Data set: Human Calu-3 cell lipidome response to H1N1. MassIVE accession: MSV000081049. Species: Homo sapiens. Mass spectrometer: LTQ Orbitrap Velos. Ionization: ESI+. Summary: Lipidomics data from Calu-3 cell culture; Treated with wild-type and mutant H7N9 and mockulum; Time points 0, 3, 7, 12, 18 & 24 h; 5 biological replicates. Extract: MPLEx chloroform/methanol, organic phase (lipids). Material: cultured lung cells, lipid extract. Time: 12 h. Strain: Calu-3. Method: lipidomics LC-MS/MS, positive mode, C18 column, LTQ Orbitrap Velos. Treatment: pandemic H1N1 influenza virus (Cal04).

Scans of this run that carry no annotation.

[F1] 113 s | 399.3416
"127.1634","3"
"129.0883","15"
"199.0666","8"
"255.0979","86"
"269.2291","2"
"273.1671","26"
"287.3051","3"
"299.1414","100"
"300.1881","4"
"336.0607","4"
"339.1061","9"
"339.9975","6"
"354.8604","3"
"356.8003","3"
"357.7996","5"
"358.8889","6"
"362.9597","4"
"381.1777","20"
"382.0970","12"

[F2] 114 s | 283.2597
"95.0842","18"
"97.1000","8"
"98.9346","4"
"99.0787","5"
"109.0996","17"
"121.1000","6"
"123.1152","12"
"133.0841","15"
"135.1143","7"
"137.1309","9"
"147.0811","4"
"149.1297","7"
"186.0871","4"
"227.9220","17"
"237.9195","5"
"247.2389","12"
"259.9657","14"
"265.2121","14"
"265.2476","9"
"278.8093","32"
"283.2587","100"

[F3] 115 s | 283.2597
"123.0318","2"
"125.1561","4"
"132.9957","3"
"141.1279","4"
"177.1819","8"
"199.1644","3"
"209.1619","3"
"213.2714","4"
"223.0720","9"
"225.2238","2"
"227.1781","2"
"237.2220","4"
"239.0533","3"
"241.2401","5"
"241.9613","17"
"247.2510","18"
"255.3140","5"
"259.9645","2"
"265.1888","100"
"266.2569","11"

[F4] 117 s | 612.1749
"103.8965","5"
"119.9525","5"
"149.0427","26"
"181.2068","5"
"216.1667","5"
"221.0810","29"
"239.0905","9"
"281.0479","14"
"285.0051","18"
"286.0073","10"
"287.0018","16"
"299.0589","9"
"301.0535","15"
"355.0649","58"
"356.0649","29"
"357.0627","100"
"359.7407","5"
"359.8149","6"
"420.9803","6"
"423.2012","6"

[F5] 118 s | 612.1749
"221.1130","4"
"222.1018","4"
"223.1446","4"
"250.8552","2"
"281.0349","3"
"282.9620","3"
"341.9367","2"
"355.1271","69"
"356.0901","39"
"357.1454","100"
"373.1572","7"
"467.2506","4"
"491.0573","7"
"505.1570","3"
"532.0159","3"
"535.6064","4"
"552.4678","2"
"556.5407","3"
"566.2137","6"
"567.9302","6"
"568.7280","3"
"576.2733","3"
"577.3363","3"
"579.2168","15"
"585.0759","3"
"594.0173","9"
"595.0397","26"
"596.0275","3"

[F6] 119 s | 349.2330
"136.0743","3"
"139.0746","4"
"149.1119","27"
"183.1855","4"
"195.0782","4"
"207.0342","4"
"217.1907","5"
"219.2241","4"
"233.1587","100"
"247.0591","56"
"251.1973","3"
"265.3002","4"
"277.2160","7"
"286.1131","8"
"286.8878","6"
"289.0828","13"
"291.1746","7"
"304.2262","4"
"307.3014","10"
"307.9917","5"
"308.8843","14"
"311.9984","4"
"313.7555","10"
"322.0749","5"
"330.9672","44"
"331.9169","28"
"332.8091","11"
"340.6553","5"

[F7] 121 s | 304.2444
"113.1125","19"
"169.0440","4"
"190.9469","4"
"206.1301","3"
"216.2488","13"
"232.9449","7"
"244.0252","8"
"245.8487","6"
"251.2545","3"
"258.2803","14"
"260.7630","5"
"263.0483","26"
"268.9867","13"
"276.2757","6"
"276.9938","26"
"285.8730","38"
"287.0885","100"

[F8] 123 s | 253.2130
"95.1256","3"
"97.1233","5"
"109.1119","4"
"119.0603","5"
"123.0879","3"
"125.0517","3"
"127.0423","5"
"135.1757","6"
"137.1035","5"
"143.1523","4"
"153.0946","8"
"161.1867","3"
"169.0620","5"
"175.1714","3"
"177.0392","7"
"185.0599","4"
"193.0301","14"
"193.9799","3"
"195.0494","21"
"197.1743","8"
"199.0241","3"
"207.2356","20"
"209.0732","5"
"211.0720","7"
"211.9909","10"
"225.2145","6"
"235.1229","100"
"236.1485","9"

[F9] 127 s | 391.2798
"71.0956","6"
"113.0610","27"
"148.9581","80"
"167.0475","12"
"260.9862","30"
"279.0937","100"
"373.0319","2"

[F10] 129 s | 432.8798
"208.8870","7"
"210.8520","7"
"318.8938","11"
"320.8624","100"
"322.8477","71"
"391.8299","4"
"415.0358","7"

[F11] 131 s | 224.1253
"91.0531","3"
"93.0688","16"
"105.0322","6"
"107.9645","1"
"119.0485","1"
"121.0631","21"
"147.0411","1"
"152.8307","1"
"165.0524","55"
"166.9559","2"
"200.8773","1"
"201.7794","1"
"214.9274","2"
"217.1921","1"
"224.1248","100"

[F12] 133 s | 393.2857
"114.1094","30"
"148.9666","61"
"150.0280","74"
"151.1321","61"
"167.1232","33"
"168.0534","25"
"261.2191","16"
"262.2566","33"
"279.1866","50"
"280.1701","70"
"281.1986","92"
"317.2615","14"
"319.1384","14"
"322.3871","19"
"328.9417","16"
"330.0840","18"
"332.9363","18"
"333.8864","16"
"340.3637","15"
"348.8987","26"
"351.8682","31"
"352.7785","17"
"356.9951","16"
"357.9199","15"
"360.9464","14"
"365.9877","37"
"375.2195","100"
"375.8856","23"

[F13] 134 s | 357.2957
"115.0373","14"
"227.9217","6"
"267.9641","37"
"268.9673","2"
"287.0041","3"
"298.8428","5"
"316.8537","100"
"317.8564","4"
"326.8492","26"

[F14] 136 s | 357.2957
"113.0812","11"
"115.0326","36"
"132.9861","15"
"227.1518","14"
"245.0955","100"
"281.2194","3"
"296.9978","3"
"297.7809","4"
"298.7888","4"
"312.9794","4"
"313.9071","3"
"315.7792","11"
"316.9928","3"
"329.9997","3"
"339.0211","22"
"340.0710","10"
"341.0548","4"
"348.7632","4"

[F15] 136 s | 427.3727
"90.0985","3"
"91.0648","2"
"101.0584","52"
"106.8615","3"
"111.0426","100"
"129.0528","70"
"136.0600","7"
"147.0631","8"
"187.8433","3"
"228.8462","2"
"247.1238","2"
"269.2084","5"
"273.7591","2"
"344.9710","3"
"358.3949","3"

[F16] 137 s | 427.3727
"110.9917","3"
"129.0501","14"
"251.2528","2"
"269.1234","100"
"287.2258","26"
"409.0593","4"
"410.0015","3"

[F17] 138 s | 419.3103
"127.0722","55"
"149.0336","11"
"221.0527","4"
"273.7892","4"
"275.1167","100"
"293.1908","40"
"321.0345","3"
"343.9820","2"
"355.9468","3"
"358.9893","6"
"359.8784","7"
"374.7446","3"
"375.9975","4"
"377.2404","3"
"378.1115","6"
"378.8654","7"
"391.9421","7"
"401.0654","19"
"402.0607","8"
"403.1426","5"

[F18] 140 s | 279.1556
"137.1090","5"
"149.0159","25"
"167.0819","7"
"203.8997","4"
"205.0090","100"
"218.9256","6"
"221.0226","2"
"233.1477","2"
"236.8449","3"
"237.9554","5"
"243.2894","5"
"251.2662","3"
"261.1613","33"
"263.1266","2"

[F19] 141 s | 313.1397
"91.0536","29"
"101.0587","31"
"111.0425","73"
"118.1512","16"
"129.0527","71"
"183.0986","60"
"222.0337","21"
"230.7677","16"
"255.8853","53"
"271.1641","33"
"280.8077","100"
"290.8058","53"

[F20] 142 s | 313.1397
"71.0048","8"
"111.0671","6"
"129.0088","6"
"141.1191","5"
"155.1400","6"
"167.2134","12"
"183.0833","17"
"192.1185","5"
"199.0962","10"
"201.1240","18"
"204.2357","7"
"205.0818","50"
"212.9554","15"
"215.0370","18"
"223.1694","11"
"232.8883","27"
"235.1579","8"
"239.1945","7"
"240.9942","14"
"241.9937","8"
"251.2603","10"
"253.2066","7"
"267.2896","61"
"269.1946","10"
"271.1530","7"
"281.1258","6"
"295.2963","100"
"296.2146","39"

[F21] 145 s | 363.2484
"99.1366","29"
"133.1031","2"
"149.0610","18"
"216.8999","2"
"247.0250","100"
"265.0879","19"
"283.1044","3"
"303.0878","4"
"304.9595","3"
"317.2948","2"
"321.8892","2"
"336.8762","2"
"345.1967","10"
"346.2203","6"

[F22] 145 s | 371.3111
"99.8964","4"
"101.0583","37"
"107.0271","5"
"111.0426","91"
"116.9658","7"
"129.0528","100"
"138.9907","8"
"147.0622","11"
"182.0612","4"
"195.0334","40"
"279.0053","5"
"285.0047","14"
"316.8546","10"
"348.8985","6"
"355.0634","9"
"361.9562","12"

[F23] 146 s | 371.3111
"111.0177","5"
"128.9871","25"
"147.0052","18"
"241.1017","30"
"259.1538","100"
"328.9491","3"
"353.1723","8"
"354.3341","4"
"355.0372","32"
"356.1219","2"

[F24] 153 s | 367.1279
"113.9697","3"
"159.9657","100"
"208.0129","20"
"231.9946","6"
"335.0628","20"

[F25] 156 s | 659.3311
"128.0688","54"
"156.0633","21"
"195.1096","4"
"213.1201","16"
"225.1199","35"
"253.1146","100"
"310.1717","25"
"350.1659","24"
"407.2231","55"
"583.3162","3"

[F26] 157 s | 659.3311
"225.0358","2"
"253.0752","16"
"310.1824","3"
"350.1598","30"
"407.2462","100"
"447.2296","32"
"516.3527","4"
"544.2642","11"
"613.3306","3"
"627.3660","36"
"641.5173","5"

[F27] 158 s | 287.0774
"116.1011","2"
"169.1262","2"
"171.1035","4"
"176.9710","37"
"183.1014","3"
"186.9583","2"
"197.1313","3"
"211.1249","2"
"213.1168","4"
"215.0977","15"
"223.1084","9"
"225.0066","2"
"227.0726","6"
"229.2286","5"
"231.1840","6"
"241.1783","9"
"242.9983","76"
"245.0617","5"
"251.0323","4"
"255.0598","12"
"259.2596","5"
"269.0245","100"
"270.0623","9"

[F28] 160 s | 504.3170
"108.0431","2"
"319.1060","4"
"375.1666","100"
"431.2278","66"
"487.2898","23"

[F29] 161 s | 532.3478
"319.1054","4"
"375.1671","100"
"431.2285","83"
"487.2902","32"
"532.3475","6"

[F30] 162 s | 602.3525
"227.1425","4"
"313.3593","5"
"408.0996","7"
"413.3078","7"
"414.3465","22"
"415.2888","6"
"431.2747","4"
"487.3476","100"
"488.1600","5"
"513.6551","6"
"521.4731","8"
"528.3527","5"
"538.4864","11"
"539.4078","19"
"542.5535","6"
"545.3488","4"
"556.3458","5"
"557.3921","18"
"558.3373","8"
"565.7465","4"
"566.4957","16"
"567.3983","14"
"569.5361","6"
"583.3854","6"
"584.4666","92"
"585.4578","31"
"586.2828","5"
"587.4255","4"

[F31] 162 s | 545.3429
"351.8040","13"
"357.2176","13"
"363.7819","10"
"369.2977","13"
"373.3415","11"
"430.2823","13"
"464.3084","14"
"467.3722","15"
"482.3502","21"
"485.3931","17"
"489.1781","17"
"496.7912","11"
"499.2593","34"
"500.2843","18"
"501.2448","22"
"508.0232","13"
"509.3548","11"
"510.4107","24"
"512.7161","13"
"513.5913","19"
"515.7882","10"
"517.3155","28"
"525.2497","15"
"526.3728","19"
"527.3171","100"
"528.3135","63"
"536.9763","16"
"541.1414","10"

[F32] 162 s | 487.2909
"319.1047","20"
"375.1665","100"
"431.2281","14"

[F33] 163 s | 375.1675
"263.0432","45"
"319.1048","100"
"375.1668","57"

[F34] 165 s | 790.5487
"498.2595","3"
"509.5543","2"
"605.5889","100"
"727.7030","2"
"755.6150","4"
"772.5249","11"
"773.6287","11"

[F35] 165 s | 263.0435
"121.0117","3"
"132.9869","5"
"149.1166","16"
"161.1985","11"
"165.1779","15"
"169.0324","7"
"170.2103","21"
"174.9835","17"
"188.1317","6"
"193.2015","4"
"203.1910","14"
"204.0804","3"
"205.1643","4"
"207.0572","30"
"216.0940","13"
"217.1155","44"
"219.1704","7"
"220.2356","4"
"221.1072","8"
"227.2115","25"
"235.2773","5"
"245.1038","100"

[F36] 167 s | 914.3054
"273.7407","19"
"350.1728","10"
"466.3557","20"
"532.3164","21"
"607.1465","13"
"631.8237","12"
"670.3622","11"
"706.3533","12"
"729.7379","12"
"782.3671","15"
"798.6924","10"
"815.6355","23"
"824.4680","11"
"825.5311","12"
"843.9065","13"
"846.5051","16"
"857.0496","24"
"864.3033","21"
"868.4470","16"
"869.6111","19"
"871.5575","15"
"878.4497","12"
"880.7117","22"
"895.5189","23"
"896.5383","100"
"897.4163","83"
"899.4137","16"
"904.8859","12"

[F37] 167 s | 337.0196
"98.9829","3"
"129.0681","1"
"131.0838","1"
"133.0030","1"
"141.0679","9"
"147.0783","1"
"151.0134","14"
"157.0628","1"
"159.0782","6"
"163.0132","20"
"169.0737","3"
"175.0129","13"
"181.0234","4"
"184.9972","1"
"187.0128","3"
"209.0331","1"
"211.0488","1"
"221.0327","1"
"227.0435","11"
"236.9677","1"
"239.0433","3"
"254.9780","3"
"257.0537","2"
"307.0090","1"
"337.0189","100"

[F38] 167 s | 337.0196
"84.0396","6"
"132.9554","9"
"141.0555","51"
"159.0847","19"
"162.9617","81"
"164.0580","11"
"175.0644","47"
"177.2168","9"
"178.0571","16"
"180.9552","12"
"186.9767","28"
"199.2171","10"
"217.1469","7"
"221.1390","6"
"222.1409","35"
"226.9978","20"
"239.0104","94"
"244.0540","9"
"248.1330","15"
"255.0820","61"
"261.1089","9"
"263.2064","19"
"265.3193","9"
"288.2579","11"
"294.9417","11"
"304.9963","6"
"309.2038","20"
"319.3133","100"

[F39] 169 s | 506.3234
"108.0432","17"
"109.0467","6"
"114.0896","11"
"123.1158","4"
"123.9085","4"
"133.8484","3"
"157.2074","4"
"170.0122","4"
"180.8075","4"
"251.9590","3"
"263.0391","4"
"337.0056","5"
"375.1624","13"
"376.1700","61"
"377.1728","100"
"393.0714","5"
"432.2299","21"
"433.2347","57"
"460.9655","4"
"461.1683","4"
"463.1212","3"
"489.2955","17"

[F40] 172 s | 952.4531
"346.2460","24"
"454.1998","24"
"477.4608","17"
"542.2461","24"
"603.6849","52"
"605.7299","22"
"611.5272","16"
"659.5895","15"
"663.4473","15"
"690.5095","21"
"691.3596","18"
"692.6460","17"
"694.0592","19"
"755.2948","23"
"783.9700","15"
"791.1027","30"
"818.4272","40"
"820.8384","15"
"848.6395","16"
"894.6011","22"
"896.5942","45"
"906.0643","23"
"911.0056","22"
"917.8353","21"
"925.4630","18"
"933.7921","73"
"934.5991","91"
"935.7086","100"

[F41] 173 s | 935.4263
"223.0965","6"
"375.2745","34"
"413.9890","6"
"431.3023","37"
"449.1675","7"
"487.3750","100"
"577.5811","7"
"579.6344","13"
"593.3049","11"
"595.2351","10"
"613.2485","8"
"660.9260","6"
"675.7518","6"
"749.5741","8"
"755.4763","5"
"765.6793","6"
"791.1232","7"
"836.6132","12"
"837.6459","12"
"867.5477","7"
"889.7010","6"
"890.5038","9"
"891.3702","21"
"891.9741","9"
"914.4995","8"
"916.5532","6"
"917.7124","51"
"918.5516","12"

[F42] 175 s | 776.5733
"183.9967","18"
"297.3142","5"
"387.2773","3"
"392.4520","11"
"451.3414","3"
"494.3523","5"
"528.5374","3"
"543.3722","3"
"591.6129","100"
"592.4607","8"
"617.4793","3"
"635.5908","7"
"650.1172","3"
"678.8737","3"
"682.2736","4"
"688.4623","6"
"695.5507","7"
"714.4540","4"
"719.2991","3"
"733.5419","3"
"734.4498","6"
"740.3812","2"
"741.5531","5"
"758.5985","43"
"759.6632","8"
"767.4747","9"
"774.2075","3"

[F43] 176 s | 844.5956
"545.7000","2"
"561.1952","3"
"562.4504","2"
"563.8512","3"
"603.5424","2"
"606.4351","2"
"631.7186","4"
"659.6628","100"
"703.7289","7"
"721.3822","2"
"746.7358","3"
"752.3002","2"
"757.3190","2"
"784.4813","2"
"788.2650","3"
"808.4250","2"
"817.5392","4"
"826.7196","21"
"827.5334","5"
"828.2505","2"
"829.3517","3"
"835.0748","5"
"836.0696","3"

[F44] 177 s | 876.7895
"95.0844","13"
"97.1000","6"
"109.0997","10"
"111.1154","4"
"121.0995","7"
"123.1153","5"
"135.1148","7"
"137.1304","3"
"149.1304","3"
"151.1457","2"
"165.1612","2"
"184.0705","2"
"239.2332","6"
"247.2385","5"
"265.2487","17"
"313.2692","3"
"339.2836","4"
"549.4792","4"
"575.4955","6"
"577.5101","100"
"579.5220","3"
"603.5253","48"
"605.5394","4"

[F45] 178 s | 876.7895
"549.6141","3"
"575.5526","5"
"576.6569","3"
"577.5737","100"
"578.5721","2"
"579.6580","2"
"603.5729","31"
"605.5389","5"
"859.8600","19"

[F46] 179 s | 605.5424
"91.0542","2"
"93.0687","19"
"95.0843","100"
"97.0638","3"
"97.0999","43"
"107.0841","16"
"109.0997","67"
"111.0787","5"
"111.1153","19"
"116.0692","7"
"117.0721","3"
"121.0995","38"
"123.1152","26"
"125.0938","2"
"133.0847","2"
"135.1148","38"
"137.1306","9"
"139.1089","2"
"149.1302","18"
"151.1465","5"
"153.1247","5"
"163.1460","4"
"165.1616","6"
"186.0946","2"
"247.2385","6"
"264.0605","4"
"265.2478","7"
"605.5424","10"

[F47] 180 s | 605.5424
"135.1149","3"
"137.1208","3"
"249.2568","3"
"265.3031","20"
"266.2522","2"
"267.3246","7"
"293.2471","4"
"323.2742","2"
"341.2031","9"
"377.2778","2"
"381.2569","2"
"488.3138","7"
"490.4220","3"
"495.1690","2"
"531.7308","2"
"533.4043","2"
"547.3842","3"
"548.4711","2"
"560.0823","3"
"560.7888","2"
"561.4581","2"
"570.3381","4"
"572.5088","3"
"573.3966","2"
"587.4167","26"
"588.3541","21"
"599.1464","6"
"605.5347","100"

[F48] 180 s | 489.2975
"113.0775","3"
"133.0842","23"
"136.0595","6"
"166.9997","3"
"177.1095","6"
"205.1901","3"
"247.0045","3"
"271.3070","3"
"319.1011","4"
"320.1085","12"
"321.1101","13"
"324.0677","3"
"375.1649","9"
"376.1696","61"
"377.1725","100"
"382.3813","3"
"432.2394","4"
"433.2347","17"
"481.3126","2"
"489.3035","3"

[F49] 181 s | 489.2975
"376.2078","4"
"377.3027","15"
"395.2794","3"
"427.3913","2"
"429.4363","2"
"431.2774","3"
"432.3583","31"
"433.3630","100"
"445.3815","2"
"446.4054","3"
"447.2376","7"
"449.1504","3"
"453.2757","3"
"454.2172","4"
"457.3616","3"
"459.0323","2"
"464.9858","3"
"471.4205","24"
"472.3903","17"
"473.2661","3"
"477.8390","6"
"480.8028","80"
"481.6901","4"

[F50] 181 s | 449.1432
"147.1147","3"
"177.0654","3"
"260.9886","15"
"337.0188","53"
"393.0809","100"
"449.1429","22"

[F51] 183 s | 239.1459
"133.0841","100"
"151.0943","9"
"177.1095","12"
"179.0676","13"
"195.1199","8"
"196.0939","4"
"239.1448","23"
